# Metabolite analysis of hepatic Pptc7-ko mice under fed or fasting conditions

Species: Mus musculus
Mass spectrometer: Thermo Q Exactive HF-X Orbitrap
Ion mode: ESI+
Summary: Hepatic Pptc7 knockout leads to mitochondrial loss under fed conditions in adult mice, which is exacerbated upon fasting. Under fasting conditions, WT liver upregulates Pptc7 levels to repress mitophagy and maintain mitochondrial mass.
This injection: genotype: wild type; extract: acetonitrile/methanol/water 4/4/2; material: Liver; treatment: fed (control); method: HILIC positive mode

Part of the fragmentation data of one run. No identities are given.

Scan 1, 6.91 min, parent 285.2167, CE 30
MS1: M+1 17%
156.1018 100
285.2168 14

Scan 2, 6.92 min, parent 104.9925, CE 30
52.8001 80
55.8091 59
58.6646 70
62.5542 69
68.4948 73
69.2573 75
75.1712 81
76.1781 78
77.5151 100
83.8346 91
85.8114 82

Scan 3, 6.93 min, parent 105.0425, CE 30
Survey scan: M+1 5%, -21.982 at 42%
85.8890 100
89.0182 92

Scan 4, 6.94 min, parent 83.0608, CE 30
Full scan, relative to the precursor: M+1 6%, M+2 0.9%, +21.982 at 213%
56.0501 3
83.0609 100

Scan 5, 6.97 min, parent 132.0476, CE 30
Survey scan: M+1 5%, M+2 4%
72.0450 71
132.0477 100

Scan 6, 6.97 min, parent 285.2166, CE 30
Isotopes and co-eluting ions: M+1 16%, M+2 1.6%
156.1019 100
285.2169 14

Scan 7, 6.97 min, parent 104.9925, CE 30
57.9572 100
67.9975 82

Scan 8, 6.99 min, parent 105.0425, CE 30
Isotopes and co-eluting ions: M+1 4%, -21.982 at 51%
50.9458 92
85.8834 100

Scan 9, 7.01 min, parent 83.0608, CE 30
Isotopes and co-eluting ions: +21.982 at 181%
55.0549 1
56.0501 3
83.0609 100

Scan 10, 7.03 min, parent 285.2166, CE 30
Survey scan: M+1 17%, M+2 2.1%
156.1019 100
285.2170 13

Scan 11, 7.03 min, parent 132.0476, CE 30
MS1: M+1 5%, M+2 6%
72.0450 75
132.0478 100

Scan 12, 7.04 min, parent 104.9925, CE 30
79.0547 86
103.0545 100

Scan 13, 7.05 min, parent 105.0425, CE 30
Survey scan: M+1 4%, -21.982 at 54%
56.2248 86
71.3553 91
82.2506 78
85.6755 81
103.0545 100

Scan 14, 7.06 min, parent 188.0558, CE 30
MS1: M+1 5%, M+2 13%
112.1123 2
188.0561 100

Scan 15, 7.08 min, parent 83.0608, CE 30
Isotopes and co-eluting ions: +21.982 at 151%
55.0548 1
56.0500 2
83.0609 100

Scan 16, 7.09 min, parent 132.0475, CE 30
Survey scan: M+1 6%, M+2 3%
72.0450 73
132.0477 100

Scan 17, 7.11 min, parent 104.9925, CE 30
79.0546 100
97.9193 47
103.0545 93

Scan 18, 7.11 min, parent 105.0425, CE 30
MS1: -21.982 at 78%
69.0216 57
79.0549 88
82.0487 58
103.0544 100

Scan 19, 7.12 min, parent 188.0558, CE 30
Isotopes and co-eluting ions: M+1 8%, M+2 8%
112.1123 1
188.0561 100

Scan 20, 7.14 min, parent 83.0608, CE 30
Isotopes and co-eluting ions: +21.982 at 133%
55.0549 3
56.0189 1
56.0501 3
63.0404 1
83.0609 100

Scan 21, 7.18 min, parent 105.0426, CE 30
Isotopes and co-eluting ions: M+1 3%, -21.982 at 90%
60.0814 55
61.0848 100
70.9392 41

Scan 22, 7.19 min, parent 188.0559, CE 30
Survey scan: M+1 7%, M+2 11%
112.1123 3
188.0561 100

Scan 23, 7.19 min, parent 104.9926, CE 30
52.0598 94
60.0813 100
61.0112 94
70.0458 96

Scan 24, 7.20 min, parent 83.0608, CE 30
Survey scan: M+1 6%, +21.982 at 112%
55.0549 3
56.0502 3
83.0609 100

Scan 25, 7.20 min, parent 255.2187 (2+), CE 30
72.0814 75
81.0704 8
98.0968 4
123.1169 29
255.2190 64
356.2791 100
357.2822 11
478.3885 9

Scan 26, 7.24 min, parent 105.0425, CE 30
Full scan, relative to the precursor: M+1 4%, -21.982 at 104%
60.0815 56
61.0113 100
61.0848 95

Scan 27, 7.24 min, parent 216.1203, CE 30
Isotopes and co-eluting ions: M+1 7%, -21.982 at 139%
216.0664 1
216.1204 100
216.2318 1

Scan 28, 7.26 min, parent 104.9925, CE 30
55.9953 59
60.0814 100
61.0114 77
61.0846 97
65.0988 66
82.9939 62
98.0486 67
98.1247 62

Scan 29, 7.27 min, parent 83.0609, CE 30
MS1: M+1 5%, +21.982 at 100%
55.0549 1
56.0501 2
83.0609 100

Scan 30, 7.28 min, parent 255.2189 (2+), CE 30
72.0814 92
81.0704 9
98.0968 6
123.1169 31
255.2190 68
356.2791 100
357.2825 12
478.3886 9

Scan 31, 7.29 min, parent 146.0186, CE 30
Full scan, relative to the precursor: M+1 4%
74.0970 96
87.0443 100
107.0216 52
121.9662 93

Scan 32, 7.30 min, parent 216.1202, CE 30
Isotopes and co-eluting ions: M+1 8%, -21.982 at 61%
216.1206 100
216.2319 1

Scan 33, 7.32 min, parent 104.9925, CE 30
53.8211 77
58.9015 72
60.0815 100
79.6243 72

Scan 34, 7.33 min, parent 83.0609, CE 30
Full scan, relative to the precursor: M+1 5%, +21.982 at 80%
55.0550 3
56.0501 2
63.0533 1
83.0609 100

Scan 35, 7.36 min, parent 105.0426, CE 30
60.8859 47
61.0848 100

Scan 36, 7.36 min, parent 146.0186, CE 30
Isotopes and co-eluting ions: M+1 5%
61.9538 82
71.0624 87
87.0447 100
112.1441 91
116.0838 84

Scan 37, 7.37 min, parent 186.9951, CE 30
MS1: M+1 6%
104.9927 100

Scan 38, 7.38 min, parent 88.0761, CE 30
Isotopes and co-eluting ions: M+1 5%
59.0498 49
63.9531 8
70.0657 17
88.0762 100

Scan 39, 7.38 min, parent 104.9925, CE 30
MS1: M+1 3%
50.0670 67
61.0847 100

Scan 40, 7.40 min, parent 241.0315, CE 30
98.9757 7
112.1122 4
114.9828 17
116.9860 5
135.9563 4
140.0016 5
153.9666 6
156.0090 6
158.9723 100
175.9855 5
176.9828 87
199.9987 93

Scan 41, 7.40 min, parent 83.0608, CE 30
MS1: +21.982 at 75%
50.3985 3
53.4565 2
53.8449 2
54.3695 2
56.0501 4
56.6701 3
56.7215 2
56.8051 3
71.2539 3
83.0609 100

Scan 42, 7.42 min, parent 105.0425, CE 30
61.0847 100
83.8657 62
86.8876 64
86.9573 65

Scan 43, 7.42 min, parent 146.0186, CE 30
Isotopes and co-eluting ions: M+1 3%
113.0359 96
138.9905 100

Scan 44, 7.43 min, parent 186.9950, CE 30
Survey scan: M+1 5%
104.9926 100

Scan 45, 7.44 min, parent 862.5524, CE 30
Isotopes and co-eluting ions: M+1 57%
86.0969 27
146.9816 100
188.0081 6
465.2369 5
575.5025 33
597.4844 79
721.4769 10

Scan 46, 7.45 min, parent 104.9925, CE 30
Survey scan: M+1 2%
58.4469 78
63.1314 78
70.6414 86
73.3114 80
88.5178 100
89.7959 79
93.6016 95

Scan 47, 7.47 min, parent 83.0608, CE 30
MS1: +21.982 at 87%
55.0549 5
56.0501 4
63.6399 2
64.4002 2
70.4938 2
83.0609 100

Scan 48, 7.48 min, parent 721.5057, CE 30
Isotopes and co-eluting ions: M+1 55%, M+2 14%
59.0611 100
184.0732 15

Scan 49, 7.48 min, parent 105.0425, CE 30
50.7518 74
55.1782 91
71.3730 99
92.3583 100

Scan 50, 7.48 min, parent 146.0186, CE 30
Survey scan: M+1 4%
67.9948 75
90.0299 75
121.1118 100
135.0808 85

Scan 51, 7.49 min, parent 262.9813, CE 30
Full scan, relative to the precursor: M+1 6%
104.9926 100

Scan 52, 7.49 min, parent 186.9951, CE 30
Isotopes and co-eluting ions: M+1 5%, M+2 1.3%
104.9926 100

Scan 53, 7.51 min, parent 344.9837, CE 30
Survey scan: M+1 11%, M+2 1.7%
104.9927 100
262.9812 23

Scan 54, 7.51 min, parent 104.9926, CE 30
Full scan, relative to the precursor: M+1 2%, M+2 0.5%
61.0848 100
81.0077 81
82.0545 87
86.0378 95

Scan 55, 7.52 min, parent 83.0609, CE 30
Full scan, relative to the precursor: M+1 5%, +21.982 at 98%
55.0549 1
56.0502 3
62.9832 1
83.0609 100

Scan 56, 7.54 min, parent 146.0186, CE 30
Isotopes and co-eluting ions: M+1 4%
65.0178 46
85.8854 78
87.0446 100
133.9727 47

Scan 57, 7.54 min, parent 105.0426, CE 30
59.5754 71
59.7683 100
64.9262 62
65.5102 78
76.3963 65
78.2248 72
79.3693 82
99.8628 77

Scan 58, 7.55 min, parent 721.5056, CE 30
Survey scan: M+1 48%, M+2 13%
59.0611 100

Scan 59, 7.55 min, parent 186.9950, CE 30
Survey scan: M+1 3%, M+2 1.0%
104.9927 100

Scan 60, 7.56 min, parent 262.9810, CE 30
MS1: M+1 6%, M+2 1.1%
104.9926 100

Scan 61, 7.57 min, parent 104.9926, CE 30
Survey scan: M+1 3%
50.9402 96
61.0848 91
85.0531 100
92.9261 96

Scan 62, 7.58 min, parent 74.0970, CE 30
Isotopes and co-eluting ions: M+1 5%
56.0502 3
57.0342 1
57.0454 2
57.0706 31
58.0658 2
59.0736 1
74.0970 100

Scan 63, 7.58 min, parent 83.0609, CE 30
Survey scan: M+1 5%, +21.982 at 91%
55.0297 1
56.0501 4
66.9844 1
83.0609 100

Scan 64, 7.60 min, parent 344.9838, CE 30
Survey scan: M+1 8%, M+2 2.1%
104.9927 100
262.9811 23

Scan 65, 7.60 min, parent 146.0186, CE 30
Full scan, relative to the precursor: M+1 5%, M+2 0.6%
55.0512 33
65.8835 38
87.0445 100
121.1066 37

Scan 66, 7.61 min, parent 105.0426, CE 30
61.0848 100
76.7400 79

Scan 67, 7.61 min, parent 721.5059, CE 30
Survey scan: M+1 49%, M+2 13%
59.0611 100

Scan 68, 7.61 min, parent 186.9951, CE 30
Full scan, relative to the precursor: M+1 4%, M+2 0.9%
104.9927 100

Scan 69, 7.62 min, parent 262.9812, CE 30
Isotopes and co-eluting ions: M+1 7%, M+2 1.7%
104.9927 100

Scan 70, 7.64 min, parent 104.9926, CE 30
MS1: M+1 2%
66.8462 96
78.4675 100

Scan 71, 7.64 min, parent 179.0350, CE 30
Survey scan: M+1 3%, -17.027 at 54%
120.9821 6
138.9927 95
148.9883 4
162.0086 58
179.0352 100

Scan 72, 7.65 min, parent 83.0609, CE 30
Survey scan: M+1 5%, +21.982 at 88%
56.0501 3
63.0545 1
83.0609 100

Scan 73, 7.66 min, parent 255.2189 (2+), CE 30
72.0814 85
81.0704 8
98.0968 5
123.1169 32
255.2189 64
356.2790 100
357.2822 11
478.3885 10

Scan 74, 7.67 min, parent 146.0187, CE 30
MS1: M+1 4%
60.0605 38
81.0257 42
86.0098 40
87.0444 100
104.9926 49
